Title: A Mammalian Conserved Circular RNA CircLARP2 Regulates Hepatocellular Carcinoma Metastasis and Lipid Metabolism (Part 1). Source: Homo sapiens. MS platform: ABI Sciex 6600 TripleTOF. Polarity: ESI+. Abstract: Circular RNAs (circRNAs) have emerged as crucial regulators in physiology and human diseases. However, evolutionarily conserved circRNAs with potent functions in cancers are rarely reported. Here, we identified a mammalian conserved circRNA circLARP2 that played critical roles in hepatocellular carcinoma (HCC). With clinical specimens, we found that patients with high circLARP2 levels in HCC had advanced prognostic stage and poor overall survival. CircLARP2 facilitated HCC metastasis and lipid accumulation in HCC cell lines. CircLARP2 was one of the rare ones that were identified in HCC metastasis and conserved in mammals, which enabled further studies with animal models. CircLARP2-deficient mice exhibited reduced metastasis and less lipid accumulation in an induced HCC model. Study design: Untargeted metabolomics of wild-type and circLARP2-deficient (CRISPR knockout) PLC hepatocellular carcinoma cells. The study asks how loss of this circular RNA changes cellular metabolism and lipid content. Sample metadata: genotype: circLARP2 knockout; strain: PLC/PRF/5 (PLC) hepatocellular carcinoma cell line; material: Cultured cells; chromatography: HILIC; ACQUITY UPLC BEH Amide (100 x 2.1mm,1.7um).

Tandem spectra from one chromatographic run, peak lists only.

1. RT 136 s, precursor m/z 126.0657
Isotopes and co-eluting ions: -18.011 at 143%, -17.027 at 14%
strong (>30%): 81.051

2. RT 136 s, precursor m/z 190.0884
strong (>30%): 108.066 144.068 58.991 66.034 67.050 118.067 147.067

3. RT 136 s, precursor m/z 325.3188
strong (>30%): 86.099 91.050

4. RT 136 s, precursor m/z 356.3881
strong (>30%): 262.031 69.072 133.076 258.097 261.011 284.084 313.122 338.347 338.370

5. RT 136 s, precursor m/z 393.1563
strong (>30%): 59.060

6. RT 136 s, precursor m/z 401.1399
strong (>30%): 298.276 45.034 85.028 89.062
medium (5-30%): 76.020 86.027 86.036 102.069 112.037 130.048 240.226 240.263 252.277 255.209 298.239 401.137

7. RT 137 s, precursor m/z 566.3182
strong (>30%): 507.236 184.061 566.311 104.102 177.103 184.080 232.135 522.368 549.342

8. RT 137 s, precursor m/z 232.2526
strong (>30%): 161.080
medium (5-30%): 160.078 133.088 146.058 132.083

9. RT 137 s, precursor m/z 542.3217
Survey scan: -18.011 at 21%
strong (>30%): 104.106 184.075 542.319

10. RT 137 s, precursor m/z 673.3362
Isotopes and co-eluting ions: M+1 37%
strong (>30%): 673.327
medium (5-30%): 184.069 184.080 614.314

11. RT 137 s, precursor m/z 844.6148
strong (>30%): 844.626 785.489 838.547 184.075
medium (5-30%): 86.095 703.555 785.442 838.564

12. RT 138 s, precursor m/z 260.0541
strong (>30%): 96.057 116.072 126.068 242.274 258.266 44.049 57.065 64.064 71.081 108.056 126.058 232.118 240.257 240.274 242.282 258.260 258.294

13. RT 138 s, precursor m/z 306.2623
strong (>30%): 72.076 214.223

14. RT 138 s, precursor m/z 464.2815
strong (>30%): 126.020 310.306 204.005 328.183 379.055 464.284

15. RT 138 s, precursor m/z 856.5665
strong (>30%): 856.576
medium (5-30%): 797.523 797.480 184.073
weak (<5%): 771.524 853.901

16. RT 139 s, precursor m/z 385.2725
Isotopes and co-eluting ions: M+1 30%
strong (>30%): 67.057 105.074 93.064 95.081 107.080 119.080 132.081 145.097 161.127 239.086

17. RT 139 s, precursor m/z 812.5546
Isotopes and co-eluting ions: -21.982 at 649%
strong (>30%): 812.562 184.076
medium (5-30%): 753.491 753.456 792.586 753.526 792.570 792.629
weak (<5%): 185.079 629.473 754.514 753.545 86.095 185.067 186.087 629.505 651.514 727.509 753.406 754.556 754.579 792.649 810.008

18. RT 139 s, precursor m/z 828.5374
strong (>30%): 828.538
medium (5-30%): 769.479 769.451 645.481 814.634
weak (<5%): 811.484 814.566 814.578 184.059 623.501 645.506 645.520 755.483 768.423 811.521

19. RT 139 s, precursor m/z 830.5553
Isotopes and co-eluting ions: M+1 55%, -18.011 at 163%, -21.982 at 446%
strong (>30%): 771.480 184.082 828.554
medium (5-30%): 647.514 771.421 828.522 86.092 162.955 647.457 769.081 769.436 769.459 827.992

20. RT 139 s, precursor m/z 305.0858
strong (>30%): 159.029

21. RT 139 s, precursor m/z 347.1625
strong (>30%): 244.158 212.116 347.163 67.054 86.004 97.011 109.063 116.022 137.089 169.052 189.026 205.988 212.095

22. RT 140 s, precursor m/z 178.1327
strong (>30%): 56.056 91.048 119.049 123.089

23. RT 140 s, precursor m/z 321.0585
strong (>30%): 69.070 303.142

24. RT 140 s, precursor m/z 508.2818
strong (>30%): 44.051 184.078
medium (5-30%): 230.246 367.274

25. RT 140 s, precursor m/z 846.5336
strong (>30%): 846.537
medium (5-30%): 787.439 787.463 184.074 834.596 787.510 788.548
weak (<5%): 184.063 787.412 787.554 834.543 834.564

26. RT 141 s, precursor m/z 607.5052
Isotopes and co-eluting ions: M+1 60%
strong (>30%): 607.510 279.272
medium (5-30%): 57.064 81.068 91.052 93.065 95.092 97.102 109.101 117.063 121.111 123.114 149.131 163.150 184.065 309.212

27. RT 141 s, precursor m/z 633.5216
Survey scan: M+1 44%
strong (>30%): 633.524 55.055 145.090 184.071 305.269

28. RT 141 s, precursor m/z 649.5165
strong (>30%): 184.071 184.086

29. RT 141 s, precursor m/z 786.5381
strong (>30%): 184.074

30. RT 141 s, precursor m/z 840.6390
strong (>30%): 184.071 781.524 782.557 828.550 828.570 723.474 755.487 755.522 769.495 781.465 828.485 828.510

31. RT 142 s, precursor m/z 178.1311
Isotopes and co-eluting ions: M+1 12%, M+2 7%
strong (>30%): 178.133 91.054
medium (5-30%): 43.020 58.062 70.068 77.037 82.025 108.085 133.076 134.088 136.110

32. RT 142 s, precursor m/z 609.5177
strong (>30%): 279.258 591.538 609.510 79.050 81.071 95.083 109.098 121.100 133.086 177.112 184.067 269.224

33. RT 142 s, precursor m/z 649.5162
strong (>30%): 184.078 81.067

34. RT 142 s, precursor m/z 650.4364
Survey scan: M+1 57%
strong (>30%): 184.082

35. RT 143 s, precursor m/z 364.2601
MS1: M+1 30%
strong (>30%): 266.286
medium (5-30%): 364.259 84.074 151.090 172.108

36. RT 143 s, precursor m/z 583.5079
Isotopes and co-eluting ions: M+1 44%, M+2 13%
strong (>30%): 279.263 71.048 79.053 83.080 201.162

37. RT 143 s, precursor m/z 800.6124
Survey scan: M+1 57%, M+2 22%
strong (>30%): 800.605 184.070 784.591
medium (5-30%): 741.447 741.500 725.475 741.405 782.113 784.492
weak (<5%): 86.099 164.963 185.075 659.501 725.494 798.030 798.094

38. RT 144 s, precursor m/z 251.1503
strong (>30%): 41.036 59.048 130.120 81.046 86.096 110.061 121.091 135.081 137.041 223.147 234.125

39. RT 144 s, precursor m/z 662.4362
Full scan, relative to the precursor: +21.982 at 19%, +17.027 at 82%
strong (>30%): 662.438 184.065

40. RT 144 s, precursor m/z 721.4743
strong (>30%): 716.589 184.070 716.540 185.073 597.469 597.497
medium (5-30%): 146.983 185.080 186.078 714.281

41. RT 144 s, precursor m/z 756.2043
strong (>30%): 184.070
medium (5-30%): 697.466 697.492

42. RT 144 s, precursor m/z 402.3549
strong (>30%): 283.284
medium (5-30%): 402.351

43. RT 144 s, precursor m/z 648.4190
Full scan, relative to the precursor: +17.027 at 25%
strong (>30%): 184.074 648.416
medium (5-30%): 184.093

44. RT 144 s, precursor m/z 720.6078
strong (>30%): 184.078
medium (5-30%): 185.077 185.065 186.080 579.505

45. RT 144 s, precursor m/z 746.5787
strong (>30%): 184.072 746.576

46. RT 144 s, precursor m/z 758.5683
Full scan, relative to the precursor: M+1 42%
strong (>30%): 758.569 184.074

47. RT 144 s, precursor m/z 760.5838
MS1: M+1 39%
strong (>30%): 760.583 184.072

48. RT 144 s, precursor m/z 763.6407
strong (>30%): 760.583
medium (5-30%): 184.076 185.079
weak (<5%): 186.074

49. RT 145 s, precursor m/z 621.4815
strong (>30%): 184.067 397.229

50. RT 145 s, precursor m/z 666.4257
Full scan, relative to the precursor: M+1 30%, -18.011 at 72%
strong (>30%): 184.074
medium (5-30%): 89.063 636.417

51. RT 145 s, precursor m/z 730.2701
strong (>30%): 184.072
